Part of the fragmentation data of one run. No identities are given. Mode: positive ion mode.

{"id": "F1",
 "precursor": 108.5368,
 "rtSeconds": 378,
 "peak_list": [[81.521,18],[87.002,39],[88.039,23],[90.527,80],[97.025,29],[98.513,100],[98.535,12],[98.674,19],[98.731,5],[99.310,10],[99.531,54],[104.443,5],[108.534,15]]}

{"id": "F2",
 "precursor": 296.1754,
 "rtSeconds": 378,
 "peak_list": [[131.068,13],[149.132,10],[159.061,12],[164.035,10],[168.054,25],[177.060,67],[205.038,13],[222.868,16],[227.200,10],[239.131,10],[243.214,13],[249.072,13],[271.118,15],[272.126,10],[275.152,13],[278.213,13],[279.082,12],[279.232,41],[281.930,14],[293.162,16],[294.188,14],[296.175,100]]}

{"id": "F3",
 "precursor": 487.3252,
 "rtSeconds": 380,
 "peak_list": [[127.150,10],[133.086,9],[159.049,20],[167.997,9],[205.037,8],[205.073,9],[281.901,12],[291.888,7],[297.767,11],[353.147,8],[377.197,6],[388.228,8],[390.847,7],[407.323,7],[414.136,6],[425.050,7],[440.237,6],[441.244,6],[446.830,7],[447.829,8],[459.329,10],[487.323,100]]}

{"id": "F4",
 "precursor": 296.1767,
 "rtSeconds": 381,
 "peak_list": [[109.107,6],[127.112,6],[147.117,5],[149.132,2],[169.122,5],[175.027,5],[177.062,36],[177.992,2],[187.030,4],[205.035,7],[219.048,6],[223.051,3],[243.212,3],[258.923,5],[261.072,8],[276.934,16],[277.215,5],[279.070,11],[279.231,6],[280.091,4],[288.904,4],[296.173,100]]}

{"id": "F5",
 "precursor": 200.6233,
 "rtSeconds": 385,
 "peak_list": [[81.069,26],[131.009,31],[134.996,28],[149.013,100],[164.925,28],[167.022,53],[182.985,19],[184.119,38],[185.029,32],[186.039,37],[189.039,23],[189.110,36],[189.170,8],[190.024,32],[197.097,33],[198.127,7]]}

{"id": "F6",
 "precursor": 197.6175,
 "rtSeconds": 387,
 "peak_list": [[81.070,30],[91.054,26],[93.067,39],[112.989,15],[121.104,100],[131.004,27],[142.997,7],[149.010,88],[153.128,21],[161.081,12],[162.936,35],[167.026,56],[174.988,6],[175.089,21],[185.035,15],[185.969,45],[186.113,34],[188.101,38],[189.112,58],[195.112,49],[196.041,19]]}

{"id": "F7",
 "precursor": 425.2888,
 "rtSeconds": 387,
 "peak_list": [[121.057,2],[167.035,2],[233.088,2],[254.873,3],[262.908,1],[263.229,2],[298.075,2],[298.176,1],[324.267,1],[324.330,14],[325.328,3],[337.068,3],[352.219,3],[377.879,2],[378.203,2],[379.919,1],[403.201,1],[405.208,3],[407.188,1],[419.242,1],[423.184,2],[425.288,100]]}

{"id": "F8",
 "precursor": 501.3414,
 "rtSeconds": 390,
 "peak_list": [[86.106,7],[173.079,9],[194.904,7],[229.042,8],[251.077,10],[295.853,7],[347.172,8],[368.879,7],[388.479,9],[395.484,9],[414.050,7],[435.994,9],[451.979,7],[455.200,6],[472.790,6],[476.301,6],[477.801,8],[481.486,6],[493.108,7],[499.180,7],[499.356,7],[501.338,100]]}

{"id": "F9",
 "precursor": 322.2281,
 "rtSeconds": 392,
 "peak_list": [[159.056,100],[194.200,76],[205.070,77],[211.205,57],[215.921,69],[216.052,54],[219.182,71],[245.111,96],[249.025,50],[250.869,70],[258.102,74],[259.289,93],[265.143,96],[270.888,56],[283.157,84],[292.918,83],[295.034,58],[299.921,87],[304.190,69],[304.246,64],[310.352,46],[320.246,51]]}

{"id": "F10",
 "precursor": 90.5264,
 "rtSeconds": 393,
 "peak_list": [[79.018,45],[88.025,100]]}

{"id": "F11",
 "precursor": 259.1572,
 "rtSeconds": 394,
 "peak_list": [[112.986,29],[130.998,25],[140.038,36],[149.012,18],[153.077,47],[154.059,21],[202.922,24],[205.037,18],[221.027,6],[223.046,27],[226.248,10],[231.114,24],[239.933,19],[244.870,16],[250.148,32],[259.153,100]]}

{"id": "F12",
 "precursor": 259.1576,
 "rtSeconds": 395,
 "peak_list": [[117.041,1],[140.037,12],[141.038,11],[149.046,14],[174.016,9],[187.032,12],[223.046,6],[229.085,5],[250.155,9],[250.872,4],[257.137,5],[259.156,100]]}

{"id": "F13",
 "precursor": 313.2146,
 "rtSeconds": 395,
 "peak_list": [[196.212,1],[206.906,8],[240.868,4],[241.148,5],[242.083,6],[251.079,4],[258.891,5],[262.915,9],[269.922,10],[272.915,8],[277.067,7],[283.161,13],[289.680,7],[296.872,9],[308.900,7],[309.146,4],[311.195,41],[311.702,28],[313.213,100]]}

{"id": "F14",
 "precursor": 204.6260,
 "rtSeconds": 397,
 "peak_list": [[95.076,26],[96.091,26],[123.115,37],[132.005,21],[140.120,23],[149.009,70],[149.078,22],[149.133,33],[151.015,21],[163.172,16],[167.024,100],[179.886,5],[180.189,3],[182.100,30],[185.037,17],[187.124,26],[187.984,16],[193.113,22],[193.956,30]]}

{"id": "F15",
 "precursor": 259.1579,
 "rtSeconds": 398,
 "peak_list": [[81.070,14],[85.099,5],[121.103,16],[189.907,4],[219.088,14],[238.114,5],[253.921,17],[259.158,100]]}

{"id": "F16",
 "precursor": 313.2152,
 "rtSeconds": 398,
 "peak_list": [[103.075,6],[127.117,5],[185.029,2],[233.895,4],[251.910,8],[253.108,3],[255.229,3],[259.117,7],[268.162,6],[269.233,8],[284.182,5],[288.977,6],[297.853,1],[299.899,7],[307.184,6],[309.100,7],[309.893,8],[311.174,5],[311.204,14],[311.698,12],[313.215,100]]}

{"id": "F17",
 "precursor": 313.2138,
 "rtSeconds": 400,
 "peak_list": [[147.136,11],[157.140,24],[248.938,15],[250.898,17],[263.178,24],[264.171,15],[311.258,22],[313.210,100]]}

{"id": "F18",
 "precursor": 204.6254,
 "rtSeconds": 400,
 "peak_list": [[83.085,13],[95.084,17],[100.990,11],[112.987,7],[131.000,59],[135.116,13],[149.011,100],[149.135,4],[162.005,14],[167.021,27],[167.046,17],[169.163,3],[171.014,19],[184.104,3],[185.027,4],[193.119,36],[196.122,22],[202.120,54],[203.123,15]]}

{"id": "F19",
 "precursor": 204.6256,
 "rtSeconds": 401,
 "peak_list": [[81.067,12],[95.086,24],[97.064,12],[97.098,11],[109.105,17],[111.079,8],[119.000,12],[121.101,59],[123.117,36],[131.001,73],[148.990,11],[149.012,80],[149.133,23],[159.099,12],[163.125,12],[167.022,100],[168.019,11],[169.145,16],[170.168,20],[185.035,11],[193.118,88],[202.123,38]]}

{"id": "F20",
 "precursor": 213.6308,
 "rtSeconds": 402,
 "peak_list": [[97.066,28],[111.085,18],[112.990,12],[131.003,34],[135.115,22],[149.013,100],[149.134,36],[150.018,21],[156.060,16],[164.933,16],[164.988,18],[167.025,72],[169.159,23],[172.958,17],[173.928,21],[184.109,16],[193.116,76],[193.950,21],[194.115,12],[196.117,14],[202.122,78],[211.133,20]]}

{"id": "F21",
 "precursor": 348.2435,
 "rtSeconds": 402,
 "peak_list": [[109.098,5],[112.032,6],[121.033,10],[131.005,7],[167.031,6],[214.078,7],[219.210,14],[223.046,26],[230.131,9],[237.228,7],[261.150,4],[270.930,5],[284.163,6],[293.181,32],[295.180,5],[305.212,5],[311.189,42],[312.192,5],[313.158,5],[329.201,19],[330.206,5],[348.244,100]]}

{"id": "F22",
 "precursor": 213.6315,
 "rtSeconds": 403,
 "peak_list": [[95.088,30],[125.093,25],[130.999,52],[143.952,8],[147.094,35],[149.012,61],[167.022,29],[174.058,28],[184.935,6],[193.116,81],[194.821,15],[195.153,9],[196.010,15],[196.112,24],[200.945,27],[202.116,100],[203.853,12],[207.058,31],[209.082,24],[209.953,22]]}

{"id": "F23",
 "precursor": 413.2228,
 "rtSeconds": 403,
 "peak_list": [[98.976,14],[110.095,10],[149.006,10],[157.097,9],[177.085,13],[228.887,10],[249.135,13],[293.176,46],[294.189,13],[295.191,12],[311.190,74],[311.378,13],[329.199,62],[330.205,34],[338.199,15],[352.250,14],[367.222,39],[367.711,10],[372.059,13],[385.232,18],[386.885,14],[413.224,100]]}

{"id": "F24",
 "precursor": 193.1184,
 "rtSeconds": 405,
 "peak_list": [[95.085,34],[98.979,9],[123.076,7],[131.002,100],[137.054,5],[149.012,44],[151.151,53],[164.081,32],[167.022,19],[174.972,83],[177.044,27],[193.119,87]]}

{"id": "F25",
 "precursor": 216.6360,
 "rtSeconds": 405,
 "peak_list": [[149.012,54],[159.061,22],[162.122,25],[167.017,33],[167.043,11],[176.057,22],[187.117,74],[194.076,23],[196.127,30],[205.129,100],[215.124,19]]}

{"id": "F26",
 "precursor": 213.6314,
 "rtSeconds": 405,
 "peak_list": [[93.073,18],[95.081,28],[97.067,30],[98.975,29],[115.111,23],[121.103,32],[124.975,27],[131.002,82],[131.973,22],[134.937,20],[137.009,32],[139.110,22],[149.010,21],[152.049,34],[167.020,72],[169.191,18],[174.981,23],[193.115,100],[201.947,37],[202.122,88],[202.758,40],[211.128,61]]}

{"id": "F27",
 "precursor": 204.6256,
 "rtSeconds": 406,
 "peak_list": [[83.084,7],[95.085,22],[97.065,13],[98.974,7],[119.002,10],[121.101,20],[123.116,17],[125.098,7],[127.110,7],[131.005,38],[135.116,24],[149.014,46],[156.050,8],[167.023,100],[168.029,9],[169.157,21],[174.058,7],[184.109,17],[185.034,12],[190.038,12],[193.117,30],[202.123,42]]}

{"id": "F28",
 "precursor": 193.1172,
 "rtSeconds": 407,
 "peak_list": [[93.069,25],[95.083,23],[98.973,31],[112.992,6],[123.116,19],[131.002,100],[135.115,17],[141.129,37],[149.011,47],[149.132,41],[149.192,9],[150.012,24],[156.962,22],[158.970,18],[167.023,88],[169.134,18],[170.162,31],[174.968,14],[176.974,14],[184.113,28],[193.118,65]]}

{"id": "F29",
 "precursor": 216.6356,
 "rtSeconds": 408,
 "peak_list": [[131.002,49],[137.019,46],[149.009,96],[189.039,44],[196.120,67],[203.131,100],[205.125,59],[207.128,13]]}

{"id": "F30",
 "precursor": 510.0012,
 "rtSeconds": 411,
 "peak_list": [[117.094,25],[149.131,22],[152.995,28],[169.095,26],[179.968,28],[229.924,24],[233.079,33],[261.145,26],[263.956,32],[327.209,24],[348.946,22],[362.301,22],[388.981,24],[393.173,22],[416.715,33],[449.958,23],[451.501,34],[453.789,33],[454.938,24],[498.495,24],[507.328,24],[507.501,100]]}

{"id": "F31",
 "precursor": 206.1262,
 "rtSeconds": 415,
 "peak_list": [[131.003,37],[131.016,36],[149.015,100],[167.027,74],[177.163,38],[203.054,29]]}

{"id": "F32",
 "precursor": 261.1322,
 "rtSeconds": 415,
 "peak_list": [[201.076,11],[233.231,6],[234.234,10],[261.133,100]]}

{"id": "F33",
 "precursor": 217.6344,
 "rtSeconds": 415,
 "peak_list": [[128.984,33],[131.005,22],[137.137,28],[149.014,100],[167.020,58],[178.062,29],[183.934,26],[184.118,29],[192.958,23],[198.124,34],[200.920,14],[215.133,25]]}

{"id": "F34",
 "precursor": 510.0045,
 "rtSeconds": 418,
 "peak_list": [[133.087,66],[135.102,35],[164.100,33],[255.230,79],[259.078,33],[262.882,26],[267.162,51],[279.167,27],[283.175,32],[285.167,32],[291.904,28],[303.181,100],[321.195,78],[338.893,31],[372.784,28],[480.022,29],[481.254,29],[493.371,45],[495.372,34],[498.485,32],[507.502,61],[508.010,59]]}

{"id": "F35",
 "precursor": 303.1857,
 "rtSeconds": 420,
 "peak_list": [[156.098,4],[175.116,5],[248.944,1],[267.163,17],[268.173,5],[271.923,6],[285.172,27],[285.299,5],[286.175,3],[299.010,2],[303.187,100]]}

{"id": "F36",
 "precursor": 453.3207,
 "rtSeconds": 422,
 "peak_list": [[97.100,4],[125.086,2],[169.988,1],[205.028,3],[230.937,5],[256.246,3],[278.097,4],[302.862,4],[343.217,4],[367.203,4],[367.881,5],[369.873,1],[384.232,4],[389.135,3],[409.208,4],[409.265,2],[453.319,100]]}

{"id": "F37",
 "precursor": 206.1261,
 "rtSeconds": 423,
 "peak_list": [[96.086,28],[123.122,6],[131.001,40],[135.119,24],[149.019,14],[164.089,14],[164.986,20],[167.022,17],[168.923,21],[178.113,21],[188.975,18],[206.126,100]]}

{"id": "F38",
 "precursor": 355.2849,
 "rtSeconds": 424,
 "peak_list": [[91.053,11],[107.052,11],[141.130,24],[161.125,17],[165.167,12],[175.144,16],[179.179,18],[181.161,16],[199.169,12],[221.192,17],[245.229,12],[245.239,14],[263.239,100],[279.179,20],[308.906,37],[331.303,20],[335.174,11],[336.249,18],[337.204,23],[337.233,11],[338.885,11],[353.265,74]]}

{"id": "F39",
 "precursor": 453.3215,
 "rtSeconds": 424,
 "peak_list": [[164.040,11],[205.037,11],[265.163,16],[269.233,11],[280.925,10],[281.912,22],[315.149,12],[328.147,14],[328.844,2],[334.174,3],[377.991,5],[417.343,10],[419.973,14],[425.910,4],[429.333,13],[437.217,14],[445.846,9],[447.155,7],[447.293,10],[453.315,100]]}

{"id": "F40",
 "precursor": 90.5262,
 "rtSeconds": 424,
 "peak_list": [[79.013,24],[88.023,100]]}

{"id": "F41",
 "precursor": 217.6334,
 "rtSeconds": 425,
 "peak_list": [[119.002,58],[130.997,34],[149.012,100],[153.131,40],[163.022,72],[165.941,13],[167.023,56],[185.048,51],[206.132,86]]}

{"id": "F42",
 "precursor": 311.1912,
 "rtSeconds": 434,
 "peak_list": [[97.099,6],[127.150,6],[159.114,10],[169.963,8],[174.129,7],[216.064,8],[255.225,4],[257.066,7],[259.126,11],[259.276,11],[273.130,9],[273.290,6],[274.138,6],[287.122,6],[287.164,6],[288.150,3],[293.176,5],[294.934,6],[295.042,7],[298.372,3],[299.184,9],[311.187,100]]}

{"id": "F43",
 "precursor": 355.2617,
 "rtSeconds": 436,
 "peak_list": [[93.072,4],[97.104,4],[132.104,8],[135.099,5],[175.145,4],[219.041,4],[247.240,10],[265.253,30],[265.330,4],[272.887,4],[283.257,9],[311.181,4],[322.831,7],[324.208,4],[329.198,5],[331.211,4],[331.302,6],[332.292,4],[332.736,4],[338.861,4],[339.287,28],[355.262,100]]}

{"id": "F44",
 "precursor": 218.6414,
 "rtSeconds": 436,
 "peak_list": [[97.104,18],[109.105,20],[112.976,15],[121.100,15],[125.132,24],[131.003,55],[135.115,19],[137.009,15],[149.010,50],[149.052,16],[165.163,19],[167.023,100],[167.060,16],[167.186,9],[169.032,14],[185.033,38],[207.127,13],[209.092,25],[212.934,33],[213.010,25],[217.102,21],[217.127,25]]}

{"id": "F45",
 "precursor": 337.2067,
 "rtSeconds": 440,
 "peak_list": [[83.088,26],[111.114,7],[181.226,6],[204.028,7],[211.034,6],[235.098,6],[237.111,4],[259.131,8],[273.850,8],[275.160,5],[280.227,5],[291.112,5],[310.223,6],[315.174,10],[318.206,7],[319.198,63],[320.200,13],[322.230,6],[323.188,5],[335.256,5],[335.290,7],[337.204,100]]}

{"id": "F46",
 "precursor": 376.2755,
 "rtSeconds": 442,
 "peak_list": [[96.090,11],[97.097,15],[112.147,8],[119.152,14],[121.062,13],[189.180,13],[190.031,15],[223.055,17],[235.024,13],[248.245,10],[254.178,15],[321.209,45],[322.318,11],[339.221,85],[339.266,10],[339.291,14],[340.294,13],[355.203,10],[357.234,19],[358.891,24],[374.230,24],[376.275,100]]}

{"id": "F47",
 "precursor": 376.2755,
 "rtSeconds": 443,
 "peak_list": [[139.114,100],[199.022,94],[211.956,88],[247.158,64],[290.090,29],[298.929,30],[313.342,22],[328.204,90],[332.852,60],[337.152,67],[359.860,95]]}

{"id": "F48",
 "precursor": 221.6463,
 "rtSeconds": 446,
 "peak_list": [[83.083,40],[90.981,100],[111.119,25],[130.999,28],[161.010,22],[167.021,17],[173.038,24],[177.096,42],[181.057,22],[195.072,48],[210.131,41],[212.060,26],[213.079,31],[217.078,32]]}

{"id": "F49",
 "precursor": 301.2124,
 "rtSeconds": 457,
 "peak_list": [[93.069,17],[131.083,17],[193.943,5],[223.043,12],[281.068,21],[283.175,11],[301.211,100]]}

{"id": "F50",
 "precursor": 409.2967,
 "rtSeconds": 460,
 "peak_list": [[158.994,5],[174.992,10],[224.129,8],[236.159,5],[250.180,7],[266.160,4],[280.942,8],[311.199,5],[329.198,4],[329.884,7],[362.317,5],[363.322,6],[407.206,4],[409.292,100]]}

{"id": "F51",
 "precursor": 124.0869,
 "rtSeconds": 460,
 "peak_list": [[96.081,8],[124.087,100]]}

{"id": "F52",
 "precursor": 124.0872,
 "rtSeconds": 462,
 "peak_list": [[123.093,25],[124.087,100],[124.157,1],[124.322,4]]}

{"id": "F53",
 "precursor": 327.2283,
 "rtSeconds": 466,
 "peak_list": [[212.112,9],[235.291,16],[255.125,9],[269.276,14],[284.158,13],[325.272,16],[327.229,100]]}

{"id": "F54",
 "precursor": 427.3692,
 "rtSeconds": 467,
 "peak_list": [[81.060,85],[109.105,40],[110.100,100],[153.103,99],[161.080,43],[173.138,69],[179.183,57],[203.175,48],[235.179,57],[259.244,72],[299.273,49],[313.188,59],[342.840,55],[344.840,52],[364.032,48],[367.327,76],[370.834,48],[384.387,57],[408.832,58],[409.230,48],[410.395,50],[425.408,62]]}

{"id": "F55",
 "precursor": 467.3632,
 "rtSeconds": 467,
 "peak_list": [[83.039,12],[97.090,18],[151.176,3],[181.054,12],[184.886,19],[257.019,2],[257.912,10],[313.272,7],[327.236,12],[345.238,13],[361.195,16],[407.326,100],[408.346,23],[446.845,9],[448.862,7],[465.180,9],[465.316,23],[467.364,35]]}

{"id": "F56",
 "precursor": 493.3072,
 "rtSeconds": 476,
 "peak_list": [[89.062,100],[114.055,60],[137.147,67],[200.937,42],[338.795,39],[348.903,36],[360.854,29],[364.821,41],[373.728,30],[374.814,32],[382.831,32],[428.855,43],[428.965,38],[446.845,29],[454.367,30],[458.812,36],[467.561,62],[470.072,32],[478.797,26],[490.291,44],[491.350,44],[493.305,81]]}

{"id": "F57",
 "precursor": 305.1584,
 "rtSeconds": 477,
 "peak_list": [[171.124,30],[203.897,12],[256.889,13],[303.139,6],[303.176,9],[305.157,100]]}

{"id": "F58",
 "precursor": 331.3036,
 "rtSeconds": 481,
 "peak_list": [[97.099,39],[292.830,31],[294.912,19],[331.300,100]]}

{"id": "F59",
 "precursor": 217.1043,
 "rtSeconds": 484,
 "peak_list": [[142.989,5],[147.967,20],[175.115,28],[200.924,7],[217.103,100]]}

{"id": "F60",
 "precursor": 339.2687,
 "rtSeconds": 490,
 "peak_list": [[184.891,68],[211.096,92],[228.785,18],[257.291,19],[299.265,54],[315.748,100],[316.215,11],[321.077,49],[337.108,77]]}

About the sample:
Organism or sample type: Homo sapiens
Acquired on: maXis
Extract: ethanol-water 1:1
Clinical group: healthy
Method: C18 reverse phase, ESI positive, maXis
Material: facial skin swab
Data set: Shiseido skin samples
